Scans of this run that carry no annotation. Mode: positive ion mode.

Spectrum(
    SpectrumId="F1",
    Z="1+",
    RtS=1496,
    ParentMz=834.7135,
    ms2={816.866: 1.000, 817.751: 0.278, 563.533: 0.197, 799.811: 0.096, 569.530: 0.095, 547.557: 0.093, 798.854: 0.065, 545.510: 0.047}
)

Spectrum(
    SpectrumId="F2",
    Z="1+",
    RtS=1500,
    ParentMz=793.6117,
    ms2={775.743: 1.000, 761.659: 0.232, 743.643: 0.123, 355.207: 0.117, 197.038: 0.094, 609.634: 0.069, 527.448: 0.058, 729.651: 0.056, 601.534: 0.053, 711.682: 0.053, 669.629: 0.045, 762.629: 0.045, 776.764: 0.042, 643.493: 0.041, 737.690: 0.040, 723.643: 0.039, 757.797: 0.039, 683.578: 0.036, 655.539: 0.034, 233.070: 0.034, 697.589: 0.034, 541.646: 0.031}
)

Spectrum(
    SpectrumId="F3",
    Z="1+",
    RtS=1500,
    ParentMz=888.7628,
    ms2={870.789: 1.000, 871.743: 0.648, 610.304: 0.381, 609.250: 0.238, 853.815: 0.098, 852.774: 0.097, 592.536: 0.092, 593.508: 0.076, 591.424: 0.067, 589.468: 0.059, 595.481: 0.053, 569.451: 0.051, 568.597: 0.051, 830.816: 0.039, 856.633: 0.038, 843.891: 0.032, 601.596: 0.031}
)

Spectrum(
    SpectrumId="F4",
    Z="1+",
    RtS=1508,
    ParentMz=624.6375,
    ms2={606.615: 1.000, 300.325: 0.559, 356.388: 0.507, 284.294: 0.252, 340.356: 0.143, 266.283: 0.106, 312.325: 0.071, 588.604: 0.056, 97.101: 0.054, 368.388: 0.050, 302.304: 0.046, 256.263: 0.039}
)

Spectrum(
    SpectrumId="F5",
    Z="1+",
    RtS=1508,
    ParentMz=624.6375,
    ms2={606.632: 1.000, 356.374: 0.197, 300.272: 0.180}
)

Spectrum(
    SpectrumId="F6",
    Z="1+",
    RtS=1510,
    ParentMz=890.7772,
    ms2={872.810: 1.000, 873.719: 0.494, 890.784: 0.344, 855.831: 0.270, 597.512: 0.135, 596.523: 0.113, 855.074: 0.096, 612.191: 0.078, 595.504: 0.068, 573.548: 0.065, 598.509: 0.045, 575.506: 0.044, 593.509: 0.043, 599.533: 0.040, 762.673: 0.039, 540.317: 0.033, 846.885: 0.031, 611.271: 0.030, 259.211: 0.030}
)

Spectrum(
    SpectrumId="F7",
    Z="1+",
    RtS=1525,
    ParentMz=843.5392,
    ms2={565.261: 1.000, 825.785: 0.130, 577.397: 0.073, 503.307: 0.054, 824.976: 0.037}
)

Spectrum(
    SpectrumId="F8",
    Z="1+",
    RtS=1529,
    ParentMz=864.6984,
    ms2={846.905: 1.000, 847.769: 0.749, 599.567: 0.361, 598.568: 0.294, 597.563: 0.122, 569.497: 0.101, 832.811: 0.095, 567.566: 0.089, 846.017: 0.085, 568.516: 0.081, 545.529: 0.081, 544.537: 0.077, 828.880: 0.073, 829.778: 0.068, 566.512: 0.066, 601.624: 0.043, 565.602: 0.037, 596.568: 0.036, 600.626: 0.034, 543.606: 0.032}
)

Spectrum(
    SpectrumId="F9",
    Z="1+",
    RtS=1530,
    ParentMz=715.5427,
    ms2={696.767: 1.000, 697.738: 0.844, 227.071: 0.065, 529.528: 0.064, 678.726: 0.062, 541.519: 0.057, 679.739: 0.055, 591.455: 0.044, 659.597: 0.043, 698.544: 0.042, 633.500: 0.041, 187.136: 0.038, 225.063: 0.037, 565.496: 0.033, 523.390: 0.031}
)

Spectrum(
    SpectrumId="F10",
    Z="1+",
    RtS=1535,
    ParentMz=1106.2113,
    ms2={553.610: 1.000, 552.606: 0.522, 554.613: 0.505, 296.330: 0.034}
)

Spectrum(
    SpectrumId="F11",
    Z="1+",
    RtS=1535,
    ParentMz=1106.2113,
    ms2={553.665: 1.000, 552.774: 0.499, 554.578: 0.494}
)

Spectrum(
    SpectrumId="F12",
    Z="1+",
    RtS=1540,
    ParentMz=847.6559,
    ms2={829.871: 1.000, 829.145: 0.176, 689.626: 0.087, 811.739: 0.080, 581.500: 0.066, 830.807: 0.054, 567.457: 0.052, 635.536: 0.040, 819.766: 0.036, 569.496: 0.034}
)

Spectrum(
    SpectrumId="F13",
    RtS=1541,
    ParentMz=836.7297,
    ms2={818.798: 1.000, 819.766: 0.488, 571.546: 0.230, 563.624: 0.189, 549.606: 0.167, 801.792: 0.125, 565.611: 0.113, 569.543: 0.105, 545.518: 0.076, 800.801: 0.054, 537.490: 0.050, 543.524: 0.045, 808.759: 0.033, 804.856: 0.031, 547.556: 0.030}
)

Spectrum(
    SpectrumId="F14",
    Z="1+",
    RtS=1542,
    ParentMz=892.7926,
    ms2={875.739: 1.000, 597.503: 0.357, 596.506: 0.294, 874.836: 0.255, 857.755: 0.147, 595.524: 0.115, 599.506: 0.073, 598.502: 0.060, 575.596: 0.047, 594.599: 0.042, 601.606: 0.034}
)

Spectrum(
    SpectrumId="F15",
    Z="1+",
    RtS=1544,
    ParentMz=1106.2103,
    ms2={553.609: 1.000, 552.606: 0.520, 554.613: 0.497, 296.330: 0.040}
)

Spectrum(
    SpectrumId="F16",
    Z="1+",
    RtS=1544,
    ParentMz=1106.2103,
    ms2={553.641: 1.000, 554.622: 0.518, 552.676: 0.459}
)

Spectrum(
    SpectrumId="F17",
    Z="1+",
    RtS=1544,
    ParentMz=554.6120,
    ms2={554.613: 1.000, 297.334: 0.162, 296.330: 0.115, 535.599: 0.083, 536.603: 0.050, 298.337: 0.045, 301.329: 0.019, 300.325: 0.013, 283.319: 0.006}
)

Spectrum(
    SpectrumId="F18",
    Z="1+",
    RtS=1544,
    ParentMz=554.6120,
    ms2={535.793: 1.000, 536.740: 0.132}
)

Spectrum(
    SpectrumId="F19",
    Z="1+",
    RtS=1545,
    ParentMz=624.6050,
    ms2={607.596: 1.000, 606.674: 0.587, 410.395: 0.262, 525.482: 0.110, 457.492: 0.101, 352.408: 0.098, 296.282: 0.072, 387.371: 0.060, 356.369: 0.052, 191.160: 0.052, 483.528: 0.052, 608.266: 0.049, 341.335: 0.049, 455.420: 0.049, 389.348: 0.048, 300.297: 0.047, 415.497: 0.046, 163.165: 0.045, 284.265: 0.041, 359.374: 0.040, 205.211: 0.039, 382.405: 0.039}
)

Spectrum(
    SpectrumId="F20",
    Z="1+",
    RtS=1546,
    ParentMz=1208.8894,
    ms2={1190.965: 1.000, 835.732: 0.349, 853.831: 0.113, 1172.936: 0.110, 664.625: 0.107, 1192.223: 0.080, 1148.844: 0.050, 1151.035: 0.043, 792.643: 0.041, 780.602: 0.039, 1173.771: 0.038, 1176.928: 0.036, 1165.198: 0.036, 941.495: 0.034, 985.127: 0.031, 562.819: 0.030}
)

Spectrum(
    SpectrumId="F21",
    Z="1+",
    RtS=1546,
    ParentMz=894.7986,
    ms2={876.783: 1.000, 877.738: 0.883, 617.444: 0.257, 849.669: 0.246, 598.602: 0.242, 597.582: 0.176, 599.501: 0.154, 858.720: 0.097, 859.876: 0.090, 862.731: 0.082, 596.554: 0.080, 549.581: 0.060, 836.791: 0.051, 577.582: 0.045, 575.657: 0.039, 595.474: 0.038, 600.493: 0.038, 834.585: 0.037}
)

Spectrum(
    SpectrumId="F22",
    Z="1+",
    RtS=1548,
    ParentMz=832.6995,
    ms2={814.816: 1.000, 815.775: 0.089, 576.548: 0.066, 397.428: 0.065, 796.847: 0.055, 800.813: 0.046, 578.619: 0.037, 577.793: 0.033, 575.511: 0.031}
)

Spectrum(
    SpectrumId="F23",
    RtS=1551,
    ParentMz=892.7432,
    ms2={875.755: 1.000, 597.559: 0.330, 874.822: 0.314, 596.541: 0.307, 595.539: 0.144, 599.567: 0.104, 857.827: 0.102, 598.559: 0.090, 594.565: 0.059, 834.850: 0.057, 857.089: 0.043, 860.828: 0.032, 593.611: 0.031, 876.515: 0.031}
)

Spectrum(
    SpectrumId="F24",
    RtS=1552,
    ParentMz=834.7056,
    ms2={816.790: 1.000, 802.863: 0.069, 798.792: 0.038, 817.772: 0.036}
)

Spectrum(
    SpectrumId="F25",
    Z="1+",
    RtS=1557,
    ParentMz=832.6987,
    ms2={814.825: 1.000, 815.768: 0.117, 814.223: 0.093, 796.825: 0.059, 800.725: 0.044, 566.413: 0.042, 397.398: 0.037, 553.398: 0.035}
)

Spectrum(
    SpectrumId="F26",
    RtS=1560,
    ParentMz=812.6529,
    ms2={535.269: 1.000, 534.261: 0.346}
)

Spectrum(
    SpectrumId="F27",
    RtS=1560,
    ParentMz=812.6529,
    ms2={535.255: 1.000, 534.446: 0.171, 535.952: 0.038}
)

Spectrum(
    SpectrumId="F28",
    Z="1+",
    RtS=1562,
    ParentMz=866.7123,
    ms2={849.767: 1.000, 601.583: 0.829, 600.609: 0.668, 848.898: 0.305, 599.593: 0.187, 567.502: 0.180, 566.514: 0.155, 570.596: 0.152, 571.564: 0.137, 831.776: 0.131, 569.540: 0.088, 603.617: 0.083, 602.563: 0.077, 565.553: 0.050, 568.603: 0.045, 573.658: 0.039, 546.574: 0.038, 834.906: 0.038, 850.508: 0.038, 547.599: 0.037}
)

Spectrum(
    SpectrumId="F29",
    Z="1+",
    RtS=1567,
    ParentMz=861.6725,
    ms2={843.805: 1.000, 829.679: 0.191, 825.854: 0.109, 595.528: 0.100, 843.154: 0.092, 355.221: 0.089, 811.754: 0.079, 197.108: 0.068, 797.749: 0.063, 844.751: 0.048, 677.685: 0.047, 830.722: 0.046, 805.700: 0.041, 815.788: 0.037, 817.877: 0.035, 669.653: 0.034, 765.663: 0.033, 803.712: 0.033, 833.729: 0.033, 779.759: 0.033, 737.596: 0.033}
)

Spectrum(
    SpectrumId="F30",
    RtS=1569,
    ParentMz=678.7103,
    ms2={660.720: 1.000, 661.668: 0.424, 323.291: 0.231, 422.411: 0.194, 423.345: 0.156, 473.412: 0.100, 324.299: 0.069, 356.396: 0.049, 405.281: 0.048, 233.138: 0.045, 436.423: 0.038, 352.388: 0.037, 642.773: 0.036, 366.360: 0.032, 287.248: 0.031}
)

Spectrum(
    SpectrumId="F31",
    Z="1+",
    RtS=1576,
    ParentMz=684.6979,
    ms2={666.768: 1.000, 648.770: 0.097, 667.560: 0.044}
)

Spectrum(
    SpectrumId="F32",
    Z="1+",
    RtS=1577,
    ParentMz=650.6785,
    ms2={323.349: 1.000, 295.298: 0.744, 356.391: 0.143, 618.618: 0.119, 328.355: 0.115, 632.672: 0.104, 351.359: 0.093, 267.255: 0.034}
)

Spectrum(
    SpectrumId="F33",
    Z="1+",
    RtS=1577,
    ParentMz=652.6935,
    ms2={634.796: 1.000, 324.378: 0.398, 396.471: 0.335, 323.371: 0.304, 410.465: 0.298, 424.475: 0.290, 295.327: 0.255, 296.332: 0.255, 328.400: 0.111, 635.787: 0.087, 325.401: 0.072, 329.382: 0.058, 298.307: 0.050}
)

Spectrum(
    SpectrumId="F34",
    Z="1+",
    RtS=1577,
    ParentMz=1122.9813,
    ms2={1104.918: 1.000, 1106.026: 0.104, 1086.994: 0.092, 844.568: 0.067, 1079.021: 0.040, 1077.011: 0.037, 1068.914: 0.033, 1087.961: 0.032}
)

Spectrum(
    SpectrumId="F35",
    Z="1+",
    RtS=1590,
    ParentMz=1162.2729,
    ms2={581.641: 1.000, 582.644: 0.489, 580.638: 0.487}
)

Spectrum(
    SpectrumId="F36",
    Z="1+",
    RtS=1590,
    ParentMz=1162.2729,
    ms2={581.744: 1.000, 580.868: 0.597, 582.674: 0.510}
)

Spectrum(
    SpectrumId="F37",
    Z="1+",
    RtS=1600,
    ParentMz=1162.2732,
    ms2={581.640: 1.000, 582.643: 0.499, 580.637: 0.471}
)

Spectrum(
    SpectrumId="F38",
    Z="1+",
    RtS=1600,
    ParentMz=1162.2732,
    ms2={581.717: 1.000, 580.722: 0.475, 582.674: 0.457}
)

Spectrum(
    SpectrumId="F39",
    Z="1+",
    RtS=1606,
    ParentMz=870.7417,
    ms2={853.741: 1.000, 548.574: 0.262, 549.523: 0.217, 575.521: 0.127, 599.535: 0.123, 870.753: 0.102, 574.501: 0.093, 573.520: 0.091, 547.507: 0.090, 571.530: 0.089, 597.502: 0.089, 598.517: 0.088, 835.768: 0.075, 852.781: 0.073, 570.486: 0.065, 572.518: 0.056, 596.558: 0.052, 576.581: 0.042, 577.534: 0.041, 601.619: 0.033, 603.612: 0.033}
)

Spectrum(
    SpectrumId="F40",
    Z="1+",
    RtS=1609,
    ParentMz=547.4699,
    ms2={237.151: 1.000, 547.477: 0.941, 293.178: 0.288, 219.152: 0.261, 473.421: 0.216, 311.183: 0.193, 135.013: 0.139, 149.075: 0.112, 123.058: 0.087, 121.046: 0.077, 137.131: 0.067, 163.069: 0.061, 529.474: 0.046, 530.371: 0.039, 275.179: 0.036, 491.500: 0.036}
)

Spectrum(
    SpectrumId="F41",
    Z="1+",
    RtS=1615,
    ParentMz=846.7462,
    ms2={575.556: 1.000, 829.786: 0.988, 574.558: 0.825, 548.514: 0.417, 549.509: 0.411, 828.804: 0.322, 573.561: 0.235, 547.562: 0.147, 811.790: 0.101, 580.564: 0.054, 577.503: 0.042, 546.544: 0.042, 576.601: 0.041, 562.519: 0.036, 590.643: 0.034, 561.561: 0.032}
)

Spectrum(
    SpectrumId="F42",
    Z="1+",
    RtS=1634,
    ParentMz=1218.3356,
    ms2={609.671: 1.000, 608.668: 0.499, 610.675: 0.473}
)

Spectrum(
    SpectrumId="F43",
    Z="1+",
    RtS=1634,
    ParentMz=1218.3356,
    ms2={609.758: 1.000, 608.839: 0.567, 610.684: 0.522}
)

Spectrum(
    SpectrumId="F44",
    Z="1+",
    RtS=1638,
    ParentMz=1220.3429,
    ms2={610.675: 1.000, 609.672: 0.667, 611.678: 0.657, 608.669: 0.166, 612.682: 0.166}
)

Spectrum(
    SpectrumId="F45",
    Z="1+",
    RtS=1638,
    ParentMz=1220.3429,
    ms2={610.738: 1.000, 611.729: 0.682, 609.768: 0.673, 612.725: 0.176, 608.791: 0.172}
)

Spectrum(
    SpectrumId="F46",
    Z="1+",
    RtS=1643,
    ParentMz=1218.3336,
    ms2={609.672: 1.000, 610.675: 0.497, 608.669: 0.497}
)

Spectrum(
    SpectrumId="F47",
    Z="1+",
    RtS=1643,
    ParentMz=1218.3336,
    ms2={609.755: 1.000, 608.834: 0.575, 610.723: 0.549}
)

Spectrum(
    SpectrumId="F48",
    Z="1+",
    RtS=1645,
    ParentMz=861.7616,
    ms2={843.741: 1.000, 844.763: 0.624, 576.516: 0.452, 575.559: 0.231, 562.502: 0.203, 590.593: 0.184, 564.533: 0.114, 589.576: 0.099, 603.591: 0.084, 826.767: 0.082, 578.535: 0.079, 563.509: 0.076, 565.507: 0.075, 561.656: 0.073, 829.676: 0.070, 574.662: 0.069, 604.543: 0.069, 825.636: 0.065, 549.477: 0.064, 537.387: 0.062, 579.550: 0.057, 592.524: 0.056}
)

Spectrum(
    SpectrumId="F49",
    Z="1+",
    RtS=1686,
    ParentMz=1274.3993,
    ms2={637.703: 1.000, 636.700: 0.503, 638.706: 0.486}
)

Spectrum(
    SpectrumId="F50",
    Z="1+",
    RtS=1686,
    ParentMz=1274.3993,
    ms2={637.736: 1.000, 638.690: 0.491, 636.774: 0.480}
)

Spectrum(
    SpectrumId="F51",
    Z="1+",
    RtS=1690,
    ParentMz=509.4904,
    ms2={267.182: 1.000, 283.221: 0.847, 211.159: 0.758, 141.009: 0.533, 491.475: 0.519, 249.293: 0.471, 123.033: 0.369, 127.166: 0.294, 109.097: 0.289, 441.252: 0.247, 155.063: 0.245, 225.155: 0.210, 207.180: 0.209, 169.216: 0.205, 137.116: 0.198, 243.145: 0.173, 113.086: 0.167, 125.099: 0.145, 151.185: 0.139, 165.070: 0.109, 183.077: 0.105, 497.155: 0.095}
)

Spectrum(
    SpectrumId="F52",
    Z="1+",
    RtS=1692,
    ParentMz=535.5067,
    ms2={467.299: 1.000, 279.241: 0.872, 517.529: 0.546, 281.324: 0.398, 261.209: 0.369, 293.308: 0.292, 123.148: 0.282, 237.222: 0.243, 135.126: 0.219, 297.321: 0.193, 121.083: 0.188, 149.058: 0.158, 399.344: 0.156, 136.977: 0.152, 191.129: 0.151, 169.206: 0.145, 177.135: 0.143, 225.243: 0.141, 267.268: 0.137, 299.290: 0.135, 265.330: 0.133, 163.195: 0.122}
)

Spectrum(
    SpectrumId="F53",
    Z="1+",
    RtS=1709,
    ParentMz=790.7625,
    ms2={790.756: 1.000, 772.751: 0.345, 773.792: 0.181, 703.659: 0.066, 187.078: 0.036, 666.654: 0.028, 422.244: 0.027, 491.571: 0.027, 678.660: 0.025, 654.563: 0.023, 519.545: 0.020, 730.660: 0.019, 708.636: 0.018, 604.740: 0.018, 598.597: 0.018, 734.757: 0.018, 524.524: 0.017, 640.549: 0.016, 758.728: 0.016, 762.967: 0.015, 533.528: 0.015, 652.560: 0.014}
)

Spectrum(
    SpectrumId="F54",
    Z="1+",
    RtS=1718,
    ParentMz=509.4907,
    ms2={267.182: 1.000, 283.239: 0.782, 211.189: 0.709, 141.104: 0.519, 249.232: 0.509, 123.129: 0.408, 491.359: 0.374, 111.061: 0.315, 127.088: 0.307, 155.146: 0.284, 125.129: 0.276, 193.118: 0.253, 109.098: 0.252, 136.995: 0.244, 224.996: 0.212, 165.174: 0.197, 113.116: 0.195, 441.351: 0.181, 99.124: 0.137, 243.240: 0.134, 496.879: 0.130, 179.227: 0.129}
)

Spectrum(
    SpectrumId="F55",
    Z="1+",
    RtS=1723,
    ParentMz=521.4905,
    ms2={279.208: 1.000, 261.271: 0.439, 503.293: 0.214, 135.051: 0.190, 295.280: 0.181, 123.146: 0.179, 283.217: 0.165, 163.152: 0.163, 149.097: 0.152, 109.146: 0.114, 137.128: 0.104, 121.103: 0.104, 293.259: 0.101, 237.256: 0.099, 219.233: 0.087, 205.124: 0.081, 177.201: 0.080, 504.248: 0.074, 210.992: 0.070, 151.170: 0.069, 267.288: 0.062, 485.562: 0.061}
)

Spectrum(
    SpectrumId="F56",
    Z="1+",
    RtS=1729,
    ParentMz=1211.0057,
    ms2={1193.041: 1.000, 1193.997: 0.273, 782.766: 0.219, 1176.018: 0.182, 1178.621: 0.155, 1153.127: 0.138, 883.784: 0.092, 1175.207: 0.091, 1151.044: 0.080, 958.608: 0.074, 1123.080: 0.067, 926.946: 0.065, 665.676: 0.065, 838.141: 0.060, 300.159: 0.058, 931.590: 0.054, 1016.719: 0.053, 547.519: 0.052, 661.580: 0.051, 948.973: 0.051, 1180.392: 0.050, 1156.934: 0.048}
)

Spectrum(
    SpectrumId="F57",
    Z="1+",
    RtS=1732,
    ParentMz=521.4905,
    ms2={279.277: 1.000, 261.220: 0.536, 225.225: 0.394, 295.237: 0.359, 503.487: 0.241, 265.208: 0.221, 283.193: 0.204, 293.207: 0.198, 135.137: 0.174, 123.126: 0.171, 267.314: 0.158, 251.230: 0.131, 219.245: 0.118, 177.203: 0.106, 237.284: 0.102, 137.037: 0.091, 149.122: 0.087, 239.188: 0.086, 151.126: 0.080, 504.303: 0.075, 163.128: 0.073, 247.281: 0.073}
)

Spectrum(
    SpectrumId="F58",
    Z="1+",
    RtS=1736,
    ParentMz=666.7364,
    ms2={666.738: 1.000, 353.396: 0.107, 352.393: 0.073, 648.728: 0.060, 647.724: 0.055, 354.399: 0.033, 357.391: 0.013, 356.388: 0.008}
)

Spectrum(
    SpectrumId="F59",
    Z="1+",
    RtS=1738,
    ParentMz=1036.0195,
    ms2={1018.017: 1.000, 962.002: 0.479, 511.512: 0.170, 525.581: 0.163, 944.099: 0.126, 475.557: 0.107, 489.514: 0.103, 585.695: 0.100, 581.663: 0.099, 599.572: 0.098, 617.652: 0.094, 493.495: 0.093, 507.493: 0.089, 543.503: 0.066, 529.592: 0.055, 603.602: 0.053, 567.635: 0.052, 1000.097: 0.050, 1018.941: 0.035, 487.546: 0.034}
)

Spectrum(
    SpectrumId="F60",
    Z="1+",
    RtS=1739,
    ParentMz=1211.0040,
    ms2={1193.000: 1.000, 1193.858: 0.417, 1176.095: 0.298, 1175.073: 0.239, 782.814: 0.143, 1152.326: 0.116, 783.440: 0.093, 1124.208: 0.091, 1135.150: 0.078, 944.747: 0.071, 1073.125: 0.070, 927.599: 0.065, 631.593: 0.064, 932.385: 0.062, 1157.930: 0.061, 1000.895: 0.061, 1150.863: 0.058, 1115.162: 0.057, 1179.459: 0.057, 285.004: 0.057, 954.758: 0.056, 984.147: 0.056}
)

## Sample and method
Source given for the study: soil microbial community
Instrument: LTQ Orbitrap Velos Pro
Preparation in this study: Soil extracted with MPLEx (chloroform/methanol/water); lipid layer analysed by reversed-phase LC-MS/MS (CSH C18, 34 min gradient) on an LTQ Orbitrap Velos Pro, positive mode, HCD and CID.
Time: 90 min after wet-up
Treatment: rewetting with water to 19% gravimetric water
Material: arid grassland soil
Method: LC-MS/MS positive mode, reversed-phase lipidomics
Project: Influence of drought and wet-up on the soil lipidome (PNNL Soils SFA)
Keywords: soil lipidomics, drought, wet-up
